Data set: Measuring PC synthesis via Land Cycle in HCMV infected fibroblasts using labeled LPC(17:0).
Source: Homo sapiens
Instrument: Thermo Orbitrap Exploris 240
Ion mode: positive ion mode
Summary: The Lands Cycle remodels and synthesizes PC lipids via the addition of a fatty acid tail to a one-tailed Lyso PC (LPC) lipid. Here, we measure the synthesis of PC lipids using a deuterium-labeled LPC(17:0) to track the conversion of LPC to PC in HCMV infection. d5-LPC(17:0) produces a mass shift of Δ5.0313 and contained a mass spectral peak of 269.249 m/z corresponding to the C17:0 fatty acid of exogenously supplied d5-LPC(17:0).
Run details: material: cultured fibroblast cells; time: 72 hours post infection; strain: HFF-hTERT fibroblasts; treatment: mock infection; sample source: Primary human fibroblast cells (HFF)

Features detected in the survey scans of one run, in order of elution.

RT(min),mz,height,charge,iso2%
4.32,482.324,8.0e4,-,-
4.32,360.362,5.5e4,-,-
4.33,389.269,1.5e5,-,-
4.33,265.253,7.1e4,-,-
4.33,655.316,6.2e4,-,-
4.34,554.288,3.6e5,-,-
4.34,311.179,1.2e5,1,-
4.34,553.273,1.1e5,-,-
4.34,596.335,1.1e5,1,-
4.34,598.252,1.1e5,-,-
4.36,531.291,2.1e5,1,-
4.36,576.270,1.5e5,1,-
4.36,372.159,1.2e5,1,-
4.36,678.254,5.4e4,-,-
4.37,572.335,4.3e5,-,-
4.37,548.335,1.4e5,-,-
4.37,556.442,6.3e4,-,-
4.37,600.468,6.0e4,-,-
4.37,508.340,6.0e4,-,-
4.40,228.232,3.0e5,-,-
4.41,530.288,7.0e5,-,-
4.41,574.252,2.2e5,1,-
4.41,400.342,1.5e5,1,-
4.41,573.338,1.3e5,-,-
4.41,346.331,7.4e4,1,-
4.43,315.174,4.2e5,1,-
4.43,552.270,3.7e5,-,-
4.43,555.291,1.2e5,-,-
4.44,808.215,8.0e4,2,-
4.45,528.308,7.7e4,1,-
4.48,209.117,1.8e5,-,-
4.48,706.452,6.6e4,1,-
4.48,549.416,5.9e4,-,-
4.48,512.416,5.3e4,-,-
4.50,896.462,1.9e5,1,20
4.50,285.242,1.1e5,-,-
4.50,402.394,7.2e4,-,-
4.51,325.235,1.5e5,-,-
4.52,828.249,3.1e5,-,-
4.52,696.444,1.0e5,-,-
4.55,1362.330,7.2e5,1,33
4.55,648.423,4.5e5,-,-
4.55,580.361,1.7e5,-,-
4.55,556.303,1.6e5,1,-
4.55,336.326,9.7e4,1,-
4.55,377.326,6.1e4,-,-
4.56,1367.285,2.2e5,1,39
4.56,829.252,1.6e5,1,-
4.56,504.308,1.3e5,-,-
4.56,426.358,5.9e4,-,-
4.56,697.448,5.9e4,-,-
4.58,594.376,2.7e5,-,-
4.58,546.355,1.8e5,1,-
4.58,833.204,1.7e5,1,18
4.58,271.106,8.4e4,-,-
4.58,319.284,7.4e4,-,-
4.58,578.437,6.4e4,2,-
4.59,608.392,5.1e5,1,8
4.59,649.427,1.8e5,1,-
4.59,281.247,5.4e4,-,-
4.61,598.350,1.0e5,-,-
4.61,578.285,8.1e4,1,-
4.61,656.413,6.3e4,1,-
4.61,415.284,5.4e4,-,-
4.62,524.335,5.7e5,1,-
4.62,225.037,1.9e5,-,-
4.62,226.045,1.2e5,-,-
4.62,291.081,1.1e5,-,-
4.62,339.289,9.5e4,-,-
4.62,240.060,8.6e4,-,-
4.62,595.380,8.4e4,-,-
4.62,288.922,8.3e4,-,-
4.62,476.275,7.5e4,-,-
4.62,272.098,6.9e4,-,-
4.62,600.267,6.2e4,-,-
4.62,670.429,5.9e4,-,-
4.63,518.322,2.4e5,1,-
4.63,454.293,1.1e5,-,-
4.63,251.047,8.2e4,-,-
4.63,548.273,5.8e4,-,-
4.63,371.294,5.8e4,-,-
4.65,213.037,5.2e5,1,-
4.65,623.316,2.7e5,-,-
4.65,502.290,1.9e5,-,-
4.65,524.272,1.2e5,1,-
4.65,438.379,9.6e4,1,-
4.65,630.478,8.7e4,1,-
4.65,658.510,6.2e4,-,-
4.66,353.284,8.6e4,-,-
4.66,253.068,8.5e4,-,-
4.66,239.052,7.6e4,-,-
4.66,531.272,5.8e4,1,-
4.67,583.324,3.7e5,1,-
4.67,303.232,3.0e5,1,-
4.67,480.308,2.7e5,1,-
4.67,358.368,2.0e5,1,-
4.67,341.305,1.6e5,-,-
4.67,645.298,1.2e5,1,-
4.67,352.321,9.1e4,1,-
4.67,482.405,7.3e4,1,-
4.67,212.029,5.8e4,-,-
4.69,622.407,2.9e5,1,-
4.69,1020.291,1.9e5,1,16
4.69,1554.372,1.7e5,1,40
4.69,601.335,1.3e5,1,-
4.69,624.320,9.9e4,-,-
4.69,1025.246,8.8e4,1,-
4.69,576.267,8.7e4,-,-
4.69,642.342,6.8e4,-,-
4.69,243.064,6.2e4,-,-
4.69,607.458,5.9e4,-,-
4.70,574.350,2.1e5,-,-
4.70,394.353,6.8e4,-,-
4.70,242.248,5.6e4,-,-
4.70,232.076,5.6e4,-,-
4.71,606.376,1.0e5,1,-
4.71,257.226,9.2e4,-,-
4.71,258.270,7.5e4,-,-
4.73,620.392,2.3e5,1,-
4.73,552.267,1.6e5,1,-
4.73,554.285,1.2e5,-,-
4.74,532.303,2.3e5,1,-
4.74,530.285,2.2e5,-,-
4.74,524.362,9.9e4,-,-
4.76,508.303,3.6e5,1,-
4.76,634.408,3.1e5,1,-
4.76,367.284,2.2e5,1,-
4.76,637.427,1.5e5,-,-
4.76,674.439,1.2e5,-,-
4.76,1212.334,9.8e4,1,-
4.76,575.354,7.2e4,-,-
4.76,250.086,6.0e4,-,-
4.77,285.221,1.1e5,1,-
4.78,684.444,5.6e4,-,-
4.80,636.423,3.1e5,-,-
4.80,355.282,1.4e5,1,-
4.81,430.389,7.7e4,-,-
4.81,372.290,7.5e4,-,-
4.81,489.128,5.6e4,-,-
4.81,636.478,5.4e4,2,-
4.82,263.237,1.4e5,1,-
4.82,682.428,6.1e4,-,-
4.82,302.245,5.6e4,-,-
4.85,661.491,9.7e4,1,-
4.85,420.332,7.1e4,-,-
4.85,558.319,6.9e4,-,-
4.87,280.263,4.5e5,1,-
4.87,344.316,2.5e5,1,-
4.87,438.298,1.0e5,1,-
4.87,516.390,8.2e4,-,-
4.88,698.460,4.6e5,1,10
4.88,662.439,3.1e5,1,9
4.88,710.460,6.4e4,-,-
4.88,672.421,6.3e4,1,-
4.88,278.211,5.5e4,-,-
4.88,704.447,5.3e4,1,-
4.89,219.211,5.8e4,-,-
4.91,283.263,1.8e5,1,-
4.91,510.355,1.5e5,1,-
4.91,237.221,7.1e4,-,-
4.91,308.256,6.9e4,-,-
4.92,515.387,2.6e5,-,-
4.92,660.423,1.2e5,-,-
4.92,556.397,9.1e4,1,-
4.92,518.259,6.1e4,-,-
4.93,268.263,1.5e5,-,-
4.93,672.525,6.6e4,-,-
4.95,678.433,7.2e4,-,-
4.95,628.499,6.9e4,-,-
4.95,203.179,6.0e4,-,-
4.96,259.242,7.9e5,1,-
4.96,258.270,1.2e5,-,-
4.96,500.394,1.2e5,1,-
4.96,480.345,1.1e5,1,-
4.96,327.229,1.0e5,-,-
4.96,427.303,5.6e4,-,-
4.96,576.366,5.3e4,-,-
4.98,287.237,2.4e5,1,-
4.98,482.360,1.2e5,-,-
4.98,870.295,8.4e4,-,-
4.99,724.475,3.6e5,1,-
4.99,560.503,9.7e4,-,-
4.99,381.297,9.6e4,-,-
4.99,695.391,6.4e4,-,-
4.99,324.326,5.6e4,-,-
4.99,706.465,5.5e4,-,-
5.00,679.417,1.9e5,1,-
5.00,700.457,1.7e5,1,-
5.00,758.556,1.5e5,1,-
5.00,654.434,1.4e5,1,-
5.00,584.473,1.1e5,1,-
5.00,428.373,9.3e4,-,-
5.00,526.431,8.7e4,1,-
5.00,406.368,8.7e4,-,-
5.00,545.311,8.1e4,-,-
5.00,527.300,6.6e4,-,-
5.00,606.413,6.1e4,-,-
5.00,340.216,5.5e4,-,-
5.00,469.219,5.4e4,-,-
5.02,475.297,1.1e5,-,-
